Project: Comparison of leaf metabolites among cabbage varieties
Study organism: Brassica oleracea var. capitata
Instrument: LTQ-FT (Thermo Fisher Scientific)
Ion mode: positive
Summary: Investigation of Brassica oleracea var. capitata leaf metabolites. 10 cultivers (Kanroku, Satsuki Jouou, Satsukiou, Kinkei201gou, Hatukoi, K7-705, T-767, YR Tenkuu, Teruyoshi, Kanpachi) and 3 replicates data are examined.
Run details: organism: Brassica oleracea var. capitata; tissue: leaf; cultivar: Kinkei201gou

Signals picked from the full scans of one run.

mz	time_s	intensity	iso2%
626.278	1346	7.0e3	-
697.233	1348	2.9e4	-
249.206	1348	1.4e4	-
309.997	1348	1.1e4	-
611.263	1348	9.6e3	-
657.264	1350	9.1e3	-
610.273	1352	1.7e4	-
810.453	1352	1.1e4	-
142.097	1352	1.0e4	-
199.029	1352	9.9e3	-
294.264	1352	9.3e3	-
1132.736	1352	6.8e3	-
382.029	1354	2.0e4	-
540.593	1354	8.6e3	-
1119.766	1354	6.8e3	-
818.396	1356	9.2e3	-
267.236	1356	8.4e3	-
726.359	1359	2.0e4	-
199.029	1359	8.9e3	-
811.879	1359	8.8e3	-
310.068	1363	4.0e4	-
495.114	1363	2.7e4	-
610.260	1363	2.5e4	-
377.037	1363	2.2e4	-
223.475	1363	1.2e4	-
496.139	1365	3.4e4	-
493.117	1365	1.6e4	-
469.106	1365	1.2e4	-
249.206	1367	1.9e4	-
198.185	1367	9.0e3	-
772.265	1368	1.5e4	-
320.112	1372	2.6e4	-
382.029	1372	1.9e4	-
224.185	1374	2.0e4	-
1123.601	1374	1.2e4	-
223.477	1374	9.2e3	-
635.145	1376	3.4e4	-
716.230	1376	3.0e4	-
683.125	1376	2.5e4	-
681.128	1376	2.4e4	-
633.169	1376	2.3e4	-
355.149	1376	1.8e4	-
351.155	1378	5.1e4	-
628.202	1378	4.6e4	-
323.130	1378	4.2e4	60
611.163	1378	4.1e4	-
962.961	1378	2.9e4	-
500.177	1378	2.0e4	-
266.232	1379	4.7e4	-
394.113	1379	4.5e4	-
643.213	1379	2.8e4	-
914.350	1379	2.3e4	-
223.478	1379	9.8e3	-
1124.601	1379	8.6e3	-
660.239	1381	2.5e4	-
309.997	1381	1.3e4	-
378.039	1384	4.1e4	-
198.185	1384	1.2e4	-
381.035	1386	3.2e4	-
1123.719	1386	1.0e4	-
320.106	1388	1.3e4	-
610.273	1391	1.6e4	-
494.123	1391	1.2e4	-
199.029	1393	9.2e3	-
249.206	1396	1.9e4	-
308.000	1396	1.9e4	-
612.288	1396	1.2e4	-
142.097	1396	1.0e4	-
540.593	1396	8.4e3	-
532.183	1398	3.2e4	-
1363.512	1398	2.8e4	-
1187.531	1398	2.6e4	-
408.071	1398	2.3e4	-
309.997	1398	1.1e4	-
772.301	1400	2.4e4	-
773.289	1400	1.6e4	-
495.114	1402	2.3e4	-
198.185	1402	1.1e4	-
235.186	1402	7.0e3	-
944.382	1405	3.3e4	-
353.131	1405	1.6e4	-
224.185	1405	1.4e4	-
810.956	1405	1.1e4	-
635.271	1405	9.4e3	-
811.877	1405	8.1e3	-
541.281	1409	1.8e4	-
1132.736	1409	9.8e3	-
380.038	1411	1.5e4	-
1119.649	1411	1.3e4	-
199.029	1411	1.1e4	-
812.419	1413	1.1e4	-
324.207	1413	8.6e3	-
626.278	1413	7.9e3	-
742.219	1418	4.9e4	-
382.029	1418	2.0e4	-
223.480	1418	8.3e3	-
551.853	1421	1.7e4	-
381.035	1423	3.2e4	-
1119.764	1423	9.7e3	-
540.928	1423	7.0e3	-
964.308	1425	2.4e4	-
385.160	1425	9.3e3	-
810.453	1425	8.5e3	-
142.097	1425	8.0e3	-
224.185	1427	1.9e4	-
377.046	1427	8.6e3	-
267.236	1427	7.4e3	-
381.035	1429	3.0e4	-
309.997	1429	1.1e4	-
1118.764	1429	1.1e4	-
469.353	1432	5.0e4	-
382.029	1432	2.0e4	-
266.232	1434	4.7e4	-
712.244	1434	3.9e4	-
1101.736	1434	8.8e3	-
811.440	1434	7.7e3	-
235.183	1436	4.7e4	-
142.097	1436	1.2e4	-
811.877	1436	8.8e3	-
1147.756	1438	1.4e4	-
380.037	1438	1.3e4	-
199.029	1440	1.1e4	-
834.407	1440	8.7e3	-
531.152	1445	1.4e4	-
224.185	1447	1.7e4	-
380.040	1447	1.1e4	-
379.044	1447	7.7e3	-
381.035	1449	3.2e4	-
309.997	1451	1.2e4	-
249.206	1453	1.8e4	-
640.286	1455	1.0e4	-
378.039	1458	4.8e4	-
142.097	1458	1.1e4	-
610.305	1458	7.8e3	-
540.593	1458	6.8e3	-
540.946	1460	4.5e4	-
239.212	1460	9.2e3	-
812.420	1460	8.8e3	-
391.284	1460	8.4e3	-
267.236	1460	6.4e3	-
501.160	1462	3.1e4	-
324.207	1462	1.2e4	-
726.359	1464	2.4e4	-
742.254	1464	2.1e4	-
382.029	1464	1.9e4	-
249.206	1464	1.7e4	-
309.997	1464	1.1e4	-
1102.621	1464	9.7e3	-
377.046	1466	7.3e3	-
503.088	1470	4.1e4	-
142.097	1472	1.6e4	-
198.185	1472	1.5e4	-
380.037	1472	1.3e4	-
457.277	1472	9.8e3	-
376.020	1472	6.8e3	-
540.604	1474	1.1e4	-
727.363	1474	1.0e4	-
612.289	1474	1.0e4	-
610.273	1478	2.1e4	-
377.032	1478	2.0e4	-
249.206	1478	1.6e4	-
359.748	1478	1.2e4	-
1123.599	1478	1.0e4	-
359.743	1480	1.1e4	-
198.185	1482	9.7e3	-
498.153	1485	1.2e4	-
267.236	1485	7.1e3	-
470.356	1489	3.1e4	-
611.263	1489	7.0e3	-
266.232	1491	4.9e4	-
811.902	1491	1.9e4	-
528.179	1493	2.4e4	-
142.097	1493	1.1e4	-
469.339	1493	8.5e3	-
818.395	1493	6.7e3	-
382.029	1495	1.8e4	-
239.212	1498	8.1e3	-
541.280	1500	2.8e4	-
609.234	1500	8.7e3	-
811.439	1500	7.2e3	-
142.097	1502	1.7e4	-
810.955	1502	8.1e3	-
377.046	1506	8.5e3	-
612.287	1508	1.4e4	-
1118.765	1508	1.3e4	-
978.262	1513	3.5e4	-
266.232	1515	4.7e4	-
224.185	1517	2.0e4	-
380.037	1517	1.5e4	-
235.184	1519	1.5e4	-
619.276	1524	3.2e4	-
198.185	1524	1.2e4	-
812.419	1524	1.2e4	-
1101.736	1526	7.5e3	-
540.592	1526	6.8e3	-
707.204	1530	3.0e4	-
493.116	1530	2.0e4	-
495.114	1530	1.9e4	-
1119.765	1530	9.3e3	-
948.256	1532	3.6e4	-
949.294	1532	1.9e4	-
249.206	1532	1.7e4	-
308.000	1532	1.3e4	-
198.185	1532	1.2e4	-
223.484	1532	1.0e4	-
811.877	1532	8.4e3	-
382.029	1537	2.2e4	-
738.197	1537	6.6e3	-
1123.720	1539	7.1e3	-
541.281	1541	2.0e4	-
978.322	1543	3.9e4	-
737.194	1543	1.8e4	-
610.211	1543	1.6e4	-
811.439	1543	7.7e3	-
818.371	1543	7.5e3	-
377.046	1543	6.7e3	-
249.206	1550	1.7e4	-
142.097	1550	1.5e4	-
610.296	1550	1.2e4	-
834.909	1550	9.7e3	-
540.927	1550	7.5e3	-
1141.657	1550	7.1e3	-
199.029	1552	1.2e4	-
685.480	1552	1.0e4	-
707.463	1552	6.9e3	-
381.035	1554	3.1e4	-
551.351	1554	2.7e4	-
918.302	1554	2.7e4	-
707.186	1554	1.8e4	-
707.204	1554	1.5e4	-
308.000	1554	1.3e4	-
613.211	1554	6.7e3	-
382.029	1556	1.9e4	-
266.232	1558	4.6e4	-
269.814	1560	1.2e4	-
359.746	1560	1.2e4	-
199.029	1561	1.1e4	-
223.485	1561	8.8e3	-
810.955	1561	8.3e3	-
382.029	1564	2.4e4	-
224.184	1564	1.6e4	-
306.096	1564	1.6e4	-
810.874	1566	3.9e4	-
142.097	1566	1.2e4	-
381.026	1566	6.4e3	-
306.097	1568	2.4e4	-
198.185	1568	1.0e4	-
249.206	1570	1.6e4	-
611.277	1570	1.0e4	-
198.185	1572	1.2e4	-
852.559	1572	7.6e3	-
811.878	1572	7.0e3	-
235.185	1574	6.7e3	-
579.269	1574	6.4e3	-
266.227	1577	7.2e3	-
1146.752	1579	1.6e4	-
540.593	1579	1.1e4	-
239.212	1579	9.6e3	-
833.517	1579	7.0e3	-
1102.624	1581	1.0e4	-
241.074	1581	8.8e3	-
309.997	1583	1.3e4	-
528.163	1583	7.0e3	-
528.180	1585	2.3e4	-
625.163	1585	2.1e4	-
224.185	1587	3.5e4	-
249.206	1587	1.7e4	-
469.347	1590	1.0e4	-
235.173	1590	9.1e3	-
207.159	1592	1.4e4	-
309.997	1598	1.1e4	-
611.276	1598	7.2e3	-
978.323	1600	3.3e4	-
249.206	1600	1.7e4	-
235.185	1600	1.2e4	-
737.194	1603	1.2e4	-
611.264	1603	8.4e3	-
381.035	1607	2.9e4	-
199.029	1607	1.2e4	-
391.284	1607	9.2e3	-
266.227	1607	7.0e3	-
541.281	1609	2.3e4	-
308.000	1609	1.7e4	-
379.043	1609	1.0e4	-
223.486	1611	9.4e3	-
377.046	1611	9.3e3	-
380.022	1613	2.1e4	-
836.536	1613	6.8e3	-
812.419	1615	1.3e4	-
1118.764	1615	1.1e4	-
810.453	1615	1.1e4	-
707.217	1618	3.6e4	-
640.286	1618	1.1e4	-
469.339	1618	8.7e3	-
308.000	1620	1.6e4	-
833.518	1620	9.0e3	-
224.185	1624	2.1e4	-
223.490	1626	1.0e4	-
308.000	1628	1.8e4	-
381.035	1631	2.5e4	-
142.097	1631	1.1e4	-
811.440	1631	9.6e3	-
540.928	1631	7.8e3	-
1124.597	1631	6.5e3	-
223.488	1633	1.2e4	-
379.044	1633	1.1e4	-
810.954	1635	7.9e3	-
382.029	1637	2.1e4	-
612.290	1638	8.4e3	-
308.000	1640	1.6e4	-
380.037	1640	1.5e4	-
657.264	1640	9.8e3	-
737.228	1645	4.3e4	-
249.206	1645	1.9e4	-
810.453	1645	1.2e4	-
726.325	1645	6.3e3	-
382.029	1647	2.0e4	-
714.128	1647	1.7e4	-
811.902	1647	1.3e4	-
381.035	1649	3.3e4	-
610.274	1651	2.0e4	-
810.373	1653	5.2e4	-
224.185	1653	1.8e4	-
610.305	1653	1.0e4	-
249.206	1655	1.6e4	-
142.097	1655	1.6e4	-
223.487	1655	8.8e3	-
818.367	1655	7.6e3	-
376.020	1655	6.7e3	-
309.997	1658	1.3e4	-
836.536	1658	8.0e3	-
810.436	1660	1.9e4	-
608.267	1660	9.4e3	-
324.206	1660	8.1e3	-
1118.655	1662	1.6e4	-
199.029	1664	9.2e3	-
726.506	1664	9.1e3	-
198.185	1666	1.2e4	-
1104.705	1666	1.1e4	-
1101.735	1666	8.3e3	-
1123.719	1666	7.2e3	-
852.559	1668	1.1e4	-
382.029	1671	1.9e4	-
223.488	1671	7.0e3	-
551.853	1673	1.6e4	-
641.270	1673	1.4e4	-
249.206	1675	1.5e4	-
224.185	1677	1.7e4	-
381.035	1679	2.9e4	-
382.029	1679	2.4e4	-
610.296	1679	1.3e4	-
308.000	1684	1.3e4	-
726.345	1684	1.1e4	-
1147.756	1684	1.0e4	-
239.211	1684	8.7e3	-
1102.621	1686	1.0e4	-
818.397	1686	8.3e3	-
811.902	1688	1.5e4	-
223.491	1688	8.6e3	-
812.418	1690	1.8e4	-
843.454	1690	1.1e4	-
378.039	1692	4.7e4	-
382.029	1692	2.0e4	-
308.000	1692	1.7e4	-
142.097	1694	1.2e4	-
324.207	1694	8.5e3	-
1120.653	1697	7.3e3	-
834.909	1699	1.2e4	-
545.943	1699	9.5e3	-
810.955	1699	8.6e3	-
382.029	1702	2.6e4	-
836.537	1702	8.5e3	-
267.236	1702	8.1e3	-
493.117	1707	1.7e4	-
381.035	1711	3.0e4	-
198.185	1711	1.2e4	-
223.491	1711	9.6e3	-
1141.655	1713	1.0e4	-
380.038	1715	1.9e4	-
308.000	1715	1.8e4	-
241.074	1715	1.2e4	-
199.029	1715	1.1e4	-
541.274	1715	9.5e3	-
1118.798	1715	6.6e3	-
223.495	1717	8.9e3	-
540.927	1719	8.7e3	-
378.017	1719	6.3e3	-
142.097	1724	1.2e4	-
469.339	1724	1.0e4	-
551.852	1726	1.5e4	-
235.186	1726	7.0e3	-
378.039	1728	4.9e4	-
540.938	1728	1.2e4	-
198.185	1728	9.6e3	-
1123.718	1728	7.7e3	-
611.261	1728	6.5e3	-
541.281	1730	2.7e4	-
579.269	1732	8.1e3	-
224.185	1735	1.8e4	-
380.038	1735	1.3e4	-
